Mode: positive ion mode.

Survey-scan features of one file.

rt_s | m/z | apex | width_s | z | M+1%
306 | 335.059 | 7.9e1 | 6 | - | -
307 | 191.142 | 7.7e1 | 10 | - | -
307 | 559.204 | 7.0e1 | 5 | - | -
307 | 207.136 | 4.9e1 | 5 | - | -
307 | 141.960 | 7.9e1 | 17 | - | -
307 | 154.990 | 3.9e1 | 10 | - | -
308 | 182.081 | 8.1e1 | 5 | - | -
309 | 111.981 | 3.7e1 | 12 | - | -
309 | 335.160 | 4.9e1 | 4 | - | -
312 | 420.056 | 7.8e1 | 4 | - | -
312 | 464.105 | 4.1e1 | 4 | - | -
312 | 223.103 | 1.3e2 | 5 | - | -
312 | 209.152 | 1.1e2 | 6 | - | -
312 | 224.091 | 9.1e1 | 6 | - | -
312 | 502.050 | 3.8e1 | 5 | - | -
313 | 224.094 | 8.4e1 | 4 | - | -
313 | 519.023 | 5.9e1 | 5 | - | -
313 | 406.136 | 4.4e1 | 4 | - | -
313 | 635.259 | 3.9e1 | 6 | - | -
313 | 981.359 | 7.4e1 | 5 | 1 | 57
313 | 517.029 | 4.9e1 | 4 | - | -
313 | 406.128 | 4.4e1 | 4 | - | -
314 | 188.111 | 1.0e2 | 7 | - | -
314 | 400.146 | 9.2e1 | 6 | - | -
314 | 517.151 | 4.4e1 | 6 | - | -
315 | 648.134 | 4.1e1 | 6 | - | -
316 | 472.158 | 1.0e2 | 4 | - | -
316 | 355.117 | 3.9e1 | 4 | - | -
316 | 502.169 | 7.1e1 | 4 | - | -
316 | 186.956 | 6.5e1 | 14 | - | -
318 | 748.321 | 5.8e1 | 5 | - | -
318 | 141.960 | 7.3e1 | 11 | - | -
318 | 487.125 | 6.6e1 | 5 | - | -
318 | 799.296 | 5.7e1 | 5 | - | -
318 | 154.986 | 4.2e1 | 13 | - | -
319 | 133.101 | 4.2e1 | 6 | - | -
321 | 700.269 | 6.9e1 | 5 | - | -
321 | 388.162 | 3.7e1 | 3 | - | -
322 | 647.131 | 6.2e1 | 3 | - | -
323 | 440.081 | 3.8e1 | 6 | - | -
324 | 502.171 | 1.3e2 | 6 | 1 | 32
325 | 592.176 | 1.3e2 | 6 | - | -
325 | 207.065 | 1.0e2 | 7 | - | -
325 | 441.048 | 4.0e1 | 3 | - | -
326 | 593.184 | 8.4e1 | 6 | - | -
326 | 615.171 | 4.7e1 | 5 | - | -
326 | 557.161 | 3.9e1 | 6 | - | -
327 | 647.121 | 5.7e1 | 3 | - | -
327 | 624.224 | 6.5e1 | 4 | - | -
327 | 631.147 | 3.9e1 | 5 | - | -
327 | 369.114 | 3.8e1 | 4 | - | -
328 | 871.319 | 3.9e1 | 5 | - | -
330 | 631.137 | 3.8e1 | 2 | - | -
331 | 624.225 | 5.8e1 | 6 | - | -
331 | 871.332 | 5.4e1 | 7 | - | -
331 | 647.124 | 5.0e1 | 6 | - | -
332 | 182.081 | 4.9e1 | 5 | - | -
332 | 335.158 | 4.1e1 | 3 | - | -
332 | 111.984 | 3.8e1 | 5 | - | -
334 | 141.959 | 8.1e1 | 26 | - | -
334 | 102.014 | 4.9e1 | 44 | - | -
334 | 110.018 | 3.8e1 | 37 | - | -
335 | 457.206 | 5.7e1 | 8 | - | -
338 | 839.330 | 4.1e1 | 7 | - | -
339 | 442.089 | 3.8e1 | 4 | - | -
341 | 576.185 | 9.7e1 | 5 | - | -
342 | 665.285 | 1.0e2 | 6 | - | -
343 | 777.332 | 7.8e1 | 8 | - | -
343 | 666.274 | 4.0e1 | 7 | - | -
343 | 603.283 | 9.3e1 | 7 | 1 | 39
343 | 207.063 | 5.6e1 | 7 | - | -
343 | 839.333 | 4.1e1 | 8 | 1 | 53
344 | 666.287 | 5.0e1 | 5 | - | -
345 | 457.203 | 1.2e2 | 7 | - | -
345 | 592.174 | 6.9e1 | 7 | - | -
345 | 747.315 | 4.8e1 | 8 | - | -
345 | 209.154 | 4.4e1 | 8 | - | -
346 | 207.066 | 7.2e1 | 9 | - | -
346 | 309.227 | 5.4e1 | 5 | - | -
346 | 841.316 | 3.8e1 | 6 | 1 | 69
346 | 592.184 | 7.1e1 | 7 | - | -
350 | 335.058 | 4.5e1 | 8 | - | -
353 | 1026.190 | 4.7e1 | 4 | - | -
353 | 449.073 | 3.8e1 | 7 | - | -
353 | 892.306 | 7.4e1 | 7 | 1 | 74
353 | 979.204 | 6.1e1 | 7 | - | -
353 | 1352.414 | 4.4e1 | 5 | 1 | 84
353 | 768.140 | 4.2e1 | 2 | - | -
353 | 981.205 | 3.9e1 | 6 | - | -
353 | 480.118 | 3.8e1 | 4 | - | -
354 | 766.140 | 1.2e2 | 6 | - | -
354 | 899.241 | 8.6e1 | 6 | - | -
354 | 892.319 | 7.9e1 | 5 | - | -
354 | 502.082 | 7.2e1 | 9 | - | -
354 | 436.112 | 6.5e1 | 7 | - | -
354 | 795.320 | 4.4e1 | 4 | 1 | 55
354 | 524.130 | 1.3e2 | 6 | 1 | 37
354 | 714.286 | 1.2e2 | 8 | 1 | 57
354 | 536.040 | 7.5e1 | 3 | - | -
354 | 531.040 | 6.1e1 | 8 | - | -
354 | 170.102 | 5.0e1 | 4 | - | -
354 | 121.101 | 4.5e1 | 8 | - | -
354 | 430.142 | 4.2e1 | 4 | - | -
355 | 420.145 | 7.2e1 | 8 | - | -
355 | 592.186 | 5.4e1 | 8 | - | -
355 | 380.156 | 4.6e1 | 8 | - | -
355 | 1028.187 | 3.8e1 | 3 | - | -
355 | 955.248 | 1.1e2 | 4 | - | -
355 | 516.068 | 7.8e1 | 8 | - | -
355 | 317.050 | 3.8e1 | 15 | - | -
356 | 434.074 | 1.3e2 | 8 | 1 | 27
356 | 523.138 | 6.7e1 | 7 | - | -
356 | 186.132 | 6.3e1 | 7 | - | -
356 | 434.077 | 1.3e2 | 5 | - | -
356 | 474.162 | 9.4e1 | 6 | - | -
356 | 891.293 | 5.2e1 | 4 | - | -
356 | 535.043 | 4.4e1 | 10 | - | -
356 | 239.112 | 4.0e1 | 6 | - | -
357 | 454.086 | 6.2e1 | 8 | - | -
357 | 141.962 | 4.1e1 | 6 | - | -
357 | 449.084 | 3.8e1 | 8 | - | -
357 | 619.273 | 9.3e1 | 5 | 1 | 29
360 | 337.113 | 4.9e1 | 5 | - | -
361 | 337.102 | 3.7e1 | 4 | - | -
362 | 325.106 | 1.3e2 | 8 | - | -
363 | 369.115 | 6.3e1 | 6 | - | -
363 | 610.206 | 3.8e1 | 3 | 1 | 34
366 | 336.106 | 5.1e1 | 9 | - | -
367 | 544.208 | 4.3e1 | 5 | 1 | 48
371 | 517.168 | 4.4e1 | 8 | - | -
371 | 661.286 | 4.0e1 | 3 | - | -
372 | 535.178 | 4.6e1 | 8 | - | -
375 | 154.991 | 4.1e1 | 5 | - | -
377 | 661.284 | 4.9e1 | 5 | - | -
377 | 209.155 | 5.9e1 | 5 | - | -
378 | 186.957 | 9.2e1 | 32 | - | -
378 | 544.212 | 1.3e2 | 6 | - | -
378 | 805.331 | 8.3e1 | 9 | - | -
378 | 677.282 | 5.5e1 | 4 | - | -
378 | 335.063 | 3.9e1 | 9 | - | -
380 | 191.144 | 6.7e1 | 9 | - | -
380 | 526.195 | 4.2e1 | 11 | - | -
381 | 130.969 | 7.8e1 | 5 | - | -
381 | 596.115 | 7.8e1 | 11 | - | -
382 | 597.126 | 5.4e1 | 10 | - | -
382 | 677.291 | 5.4e1 | 4 | - | -
384 | 102.015 | 4.6e1 | 22 | - | -
384 | 545.220 | 4.6e1 | 5 | - | -
385 | 111.984 | 4.1e1 | 27 | - | -
392 | 128.952 | 9.4e1 | 93 | - | -
392 | 111.982 | 3.8e1 | 6 | - | -
397 | 111.985 | 3.8e1 | 9 | - | -
397 | 128.950 | 7.6e1 | 5 | - | -
400 | 186.957 | 9.6e1 | 14 | - | -
401 | 490.074 | 4.6e1 | 6 | 1 | 49
402 | 335.058 | 4.6e1 | 5 | - | -
405 | 154.990 | 4.9e1 | 9 | - | -
406 | 454.194 | 4.9e1 | 4 | - | -
408 | 158.003 | 1.1e2 | 57 | - | -
411 | 128.952 | 9.2e1 | 48 | - | -
419 | 158.003 | 1.1e2 | 285 | - | -
419 | 154.987 | 5.0e1 | 13 | - | -
420 | 102.014 | 5.6e1 | 38 | - | -
423 | 111.983 | 4.5e1 | 33 | - | -
430 | 141.960 | 7.8e1 | 155 | - | -
430 | 102.014 | 4.8e1 | 15 | - | -
433 | 154.989 | 5.6e1 | 24 | - | -
438 | 111.984 | 4.2e1 | 4 | - | -
441 | 110.018 | 5.2e1 | 92 | - | -
441 | 154.993 | 3.8e1 | 5 | - | -
443 | 102.011 | 3.9e1 | 4 | - | -
447 | 102.015 | 4.5e1 | 3 | - | -
453 | 111.986 | 4.2e1 | 3 | - | -
453 | 154.988 | 4.9e1 | 4 | - | -
454 | 186.958 | 9.7e1 | 58 | - | -
456 | 154.992 | 5.4e1 | 9 | - | -
458 | 154.990 | 5.3e1 | 5 | - | -
462 | 102.015 | 5.1e1 | 8 | - | -
465 | 154.992 | 4.3e1 | 3 | - | -
466 | 102.012 | 3.8e1 | 4 | - | -
469 | 102.014 | 4.6e1 | 12 | - | -
476 | 186.960 | 1.0e2 | 5 | - | -
476 | 130.009 | 8.2e1 | 339 | - | -
477 | 519.111 | 4.4e1 | 4 | - | -
477 | 335.062 | 6.5e1 | 9 | - | -
478 | 447.185 | 4.2e1 | 5 | - | -
479 | 519.120 | 4.4e1 | 4 | 1 | 33
479 | 317.048 | 6.5e1 | 10 | - | -
480 | 518.109 | 8.4e1 | 6 | - | -
481 | 127.039 | 3.8e1 | 13 | - | -
483 | 317.052 | 6.2e1 | 12 | - | -
483 | 111.983 | 4.8e1 | 34 | - | -
483 | 102.012 | 4.5e1 | 6 | - | -
484 | 518.111 | 8.7e1 | 12 | - | -
487 | 154.989 | 5.1e1 | 16 | - | -
491 | 102.015 | 4.4e1 | 8 | - | -
493 | 228.196 | 6.7e1 | 9 | - | -
493 | 186.956 | 8.5e1 | 5 | - | -
494 | 228.195 | 6.6e1 | 20 | - | -
497 | 128.952 | 9.4e1 | 57 | - | -
497 | 518.102 | 4.1e1 | 4 | - | -
498 | 130.967 | 1.1e2 | 196 | - | -
499 | 154.990 | 4.8e1 | 9 | - | -
503 | 182.977 | 3.9e1 | 5 | - | -
507 | 154.993 | 4.7e1 | 6 | - | -
507 | 387.180 | 3.9e1 | 15 | 1 | 36
513 | 186.958 | 9.8e1 | 54 | 1 | 12
513 | 102.014 | 4.1e1 | 35 | - | -
516 | 141.961 | 7.3e1 | 17 | - | -
517 | 169.979 | 3.7e1 | 16 | - | -
517 | 111.984 | 5.0e1 | 35 | - | -
519 | 111.982 | 4.5e1 | 10 | - | -
520 | 182.977 | 3.9e1 | 9 | - | -
523 | 154.989 | 5.8e1 | 28 | - | -
530 | 111.988 | 4.0e1 | 4 | - | -
532 | 128.952 | 9.0e1 | 68 | - | -
534 | 488.270 | 5.6e1 | 3 | - | -
535 | 486.098 | 1.1e2 | 17 | - | -
535 | 826.264 | 5.1e1 | 5 | 1 | 84
535 | 433.242 | 4.6e1 | 20 | - | -
535 | 147.066 | 4.2e1 | 9 | - | -
535 | 366.039 | 4.1e1 | 9 | - | -
535 | 409.162 | 9.7e1 | 17 | - | -
535 | 369.169 | 8.2e1 | 17 | - | -
535 | 795.336 | 5.3e1 | 7 | - | -
536 | 466.221 | 1.3e2 | 10 | 1 | 39
536 | 281.102 | 8.8e1 | 11 | - | -
536 | 487.097 | 7.2e1 | 5 | - | -
536 | 489.242 | 6.9e1 | 5 | - | -
536 | 141.962 | 6.2e1 | 9 | - | -
536 | 425.136 | 1.0e2 | 24 | 1 | 29
538 | 141.959 | 5.9e1 | 11 | - | -
539 | 489.234 | 4.4e1 | 5 | - | -
540 | 110.018 | 5.2e1 | 101 | - | -
545 | 281.101 | 5.6e1 | 6 | - | -
545 | 182.977 | 3.8e1 | 6 | - | -
550 | 790.382 | 8.2e1 | 16 | - | -
553 | 149.954 | 3.8e1 | 9 | - | -
554 | 486.104 | 5.7e1 | 8 | - | -
556 | 154.991 | 4.4e1 | 17 | - | -
556 | 267.122 | 8.9e1 | 15 | - | -
556 | 405.216 | 4.2e1 | 6 | - | -
557 | 419.225 | 1.0e2 | 15 | - | -
557 | 466.216 | 5.3e1 | 3 | - | -
557 | 288.292 | 4.8e1 | 7 | - | -
559 | 405.205 | 4.5e1 | 5 | 1 | 15
559 | 242.286 | 5.3e1 | 9 | - | -
559 | 486.096 | 4.7e1 | 8 | - | -
560 | 141.958 | 5.6e1 | 6 | - | -
560 | 369.167 | 5.0e1 | 6 | - | -
563 | 409.163 | 5.5e1 | 5 | - | -
565 | 466.222 | 4.5e1 | 7 | - | -
567 | 288.290 | 5.6e1 | 15 | - | -
568 | 186.959 | 9.7e1 | 43 | - | -
568 | 288.294 | 5.3e1 | 4 | 1 | 25
571 | 242.285 | 5.3e1 | 13 | - | -
573 | 154.991 | 4.6e1 | 7 | - | -
574 | 149.955 | 3.7e1 | 20 | - | -
575 | 111.985 | 4.5e1 | 19 | - | -
575 | 149.952 | 3.8e1 | 24 | - | -
579 | 141.961 | 7.0e1 | 53 | - | -
582 | 186.958 | 9.4e1 | 8 | - | -
586 | 242.285 | 4.1e1 | 6 | - | -
586 | 130.967 | 7.5e1 | 21 | - | -
586 | 154.985 | 5.4e1 | 4 | - | -
588 | 128.953 | 7.5e1 | 52 | - | -
593 | 154.988 | 4.2e1 | 9 | - | -
596 | 110.018 | 5.9e1 | 235 | - | -
596 | 149.956 | 4.3e1 | 7 | - | -
600 | 141.962 | 6.4e1 | 25 | - | -
600 | 154.991 | 4.4e1 | 15 | - | -
601 | 346.296 | 1.3e2 | 32 | 1 | 25
602 | 337.235 | 5.2e1 | 13 | - | -
603 | 135.117 | 8.0e1 | 15 | 1 | 15
605 | 191.181 | 6.3e1 | 16 | - | -
606 | 390.321 | 1.3e2 | 31 | - | -
606 | 381.262 | 6.7e1 | 11 | - | -
607 | 376.305 | 7.4e1 | 9 | - | -
609 | 130.968 | 6.3e1 | 4 | - | -
609 | 337.241 | 4.5e1 | 4 | - | -
609 | 341.265 | 4.1e1 | 3 | - | -
610 | 149.954 | 3.8e1 | 15 | - | -
611 | 191.179 | 6.2e1 | 10 | - | -
611 | 376.311 | 5.9e1 | 3 | - | -
611 | 141.958 | 5.3e1 | 10 | - | -
616 | 376.305 | 5.6e1 | 6 | - | -
619 | 354.286 | 6.3e1 | 18 | - | -
620 | 135.117 | 5.7e1 | 19 | - | -
620 | 381.260 | 5.7e1 | 16 | - | -
622 | 376.308 | 4.5e1 | 12 | - | -
622 | 141.959 | 5.9e1 | 3 | - | -
623 | 154.986 | 4.3e1 | 10 | - | -
625 | 141.964 | 6.1e1 | 4 | - | -
625 | 191.182 | 4.7e1 | 11 | - | -
625 | 130.967 | 6.9e1 | 30 | - | -
631 | 139.987 | 4.5e1 | 6 | - | -
632 | 376.303 | 4.6e1 | 11 | - | -
633 | 346.298 | 4.9e1 | 6 | - | -
635 | 186.958 | 7.6e1 | 7 | - | -
636 | 141.960 | 5.2e1 | 18 | - | -
637 | 154.985 | 4.7e1 | 3 | - | -
638 | 110.018 | 5.9e1 | 235 | - | -
646 | 141.962 | 6.2e1 | 19 | - | -
647 | 154.991 | 4.5e1 | 11 | - | -
648 | 128.952 | 6.0e1 | 48 | - | -
648 | 154.986 | 4.9e1 | 8 | - | -
651 | 354.284 | 6.3e1 | 23 | - | -
652 | 186.960 | 8.0e1 | 20 | - | -
652 | 184.986 | 3.7e1 | 14 | - | -
658 | 154.990 | 3.9e1 | 5 | - | -
669 | 154.990 | 4.2e1 | 14 | - | -
674 | 101.071 | 3.9e1 | 42 | - | -
675 | 141.960 | 5.9e1 | 45 | - | -
675 | 184.982 | 3.9e1 | 4 | - | -
678 | 186.962 | 6.9e1 | 5 | - | -
679 | 184.986 | 4.3e1 | 10 | - | -
683 | 128.952 | 4.3e1 | 15 | - | -
693 | 184.988 | 4.2e1 | 6 | - | -
695 | 335.272 | 3.7e1 | 8 | - | -
696 | 184.985 | 5.0e1 | 4 | - | -
697 | 130.009 | 6.2e1 | 73 | - | -
697 | 128.952 | 4.1e1 | 35 | - | -
703 | 186.960 | 6.4e1 | 9 | - | -
704 | 158.005 | 8.3e1 | 7 | - | -
704 | 154.987 | 3.9e1 | 8 | - | -
704 | 182.970 | 3.7e1 | 3 | - | -
705 | 498.396 | 3.7e1 | 8 | - | -
707 | 149.956 | 4.4e1 | 10 | - | -
708 | 158.002 | 7.9e1 | 64 | - | -
708 | 396.329 | 5.2e1 | 4 | - | -
710 | 141.957 | 5.1e1 | 8 | - | -
710 | 616.463 | 4.5e1 | 13 | - | -
711 | 485.386 | 4.4e1 | 3 | - | -
712 | 366.319 | 5.4e1 | 14 | - | -
712 | 528.411 | 9.3e1 | 13 | - | -
712 | 410.344 | 4.1e1 | 8 | - | -
713 | 379.305 | 4.9e1 | 17 | - | -
716 | 484.384 | 1.2e2 | 17 | - | -
716 | 141.962 | 5.7e1 | 6 | - | -
718 | 542.429 | 3.9e1 | 6 | - | -
718 | 440.357 | 1.1e2 | 17 | - | -
718 | 149.953 | 4.5e1 | 15 | - | -
720 | 380.327 | 3.9e1 | 10 | - | -
722 | 410.342 | 5.9e1 | 8 | - | -
722 | 141.962 | 5.1e1 | 5 | - | -
724 | 542.422 | 4.2e1 | 5 | - | -
724 | 380.321 | 4.0e1 | 5 | - | -
725 | 498.400 | 6.1e1 | 20 | - | -
726 | 529.412 | 3.9e1 | 4 | - | -
726 | 542.429 | 4.8e1 | 6 | - | -
727 | 335.276 | 8.4e1 | 40 | - | -
727 | 139.989 | 6.5e1 | 81 | - | -
728 | 149.957 | 4.6e1 | 4 | - | -
730 | 184.986 | 6.3e1 | 38 | - | -
730 | 401.285 | 3.8e1 | 11 | - | -
730 | 454.372 | 7.7e1 | 17 | - | -
731 | 616.461 | 5.2e1 | 15 | - | -
732 | 528.407 | 1.2e2 | 33 | - | -
733 | 379.305 | 6.2e1 | 15 | - | -
733 | 366.316 | 6.1e1 | 3 | - | -
733 | 141.958 | 5.0e1 | 21 | - | -
734 | 616.473 | 4.1e1 | 6 | 1 | 42
735 | 572.435 | 8.8e1 | 38 | 1 | 33
735 | 529.414 | 4.1e1 | 13 | - | -
736 | 467.356 | 4.1e1 | 20 | - | -
736 | 396.331 | 7.5e1 | 24 | - | -
736 | 454.369 | 6.7e1 | 3 | - | -
737 | 410.347 | 8.1e1 | 13 | - | -
737 | 139.989 | 6.1e1 | 2 | - | -
737 | 158.963 | 8.1e1 | 44 | - | -
737 | 277.181 | 3.8e1 | 13 | - | -
738 | 440.356 | 1.2e2 | 20 | 1 | 37
739 | 454.372 | 8.0e1 | 7 | - | -
739 | 186.961 | 5.2e1 | 5 | - | -
739 | 366.320 | 4.8e1 | 24 | 1 | 38
740 | 401.289 | 3.7e1 | 10 | - | -
741 | 572.441 | 4.7e1 | 3 | - | -
741 | 182.964 | 4.0e1 | 4 | - | -
742 | 380.331 | 4.3e1 | 15 | - | -
742 | 141.959 | 4.3e1 | 4 | - | -
743 | 410.346 | 5.5e1 | 11 | - | -
744 | 139.989 | 7.5e1 | 15 | - | -
744 | 279.159 | 3.8e1 | 18 | - | -
745 | 498.398 | 4.6e1 | 8 | - | -
745 | 101.071 | 4.0e1 | 36 | - | -
745 | 143.960 | 3.8e1 | 24 | - | -
747 | 149.954 | 5.5e1 | 41 | - | -
750 | 158.004 | 8.6e1 | 40 | - | -
752 | 440.361 | 6.4e1 | 5 | 1 | 30
752 | 600.460 | 4.1e1 | 12 | - | -
752 | 115.965 | 3.7e1 | 55 | - | -
753 | 396.334 | 4.6e1 | 5 | - | -
753 | 186.970 | 4.9e1 | 7 | - | -
754 | 182.969 | 5.3e1 | 7 | - | -
756 | 153.955 | 4.1e1 | 15 | - | -
757 | 141.959 | 4.5e1 | 26 | - | -
757 | 556.442 | 6.2e1 | 10 | - | -
760 | 572.440 | 3.7e1 | 8 | - | -
761 | 556.436 | 4.8e1 | 6 | - | -
761 | 184.985 | 6.4e1 | 29 | - | -
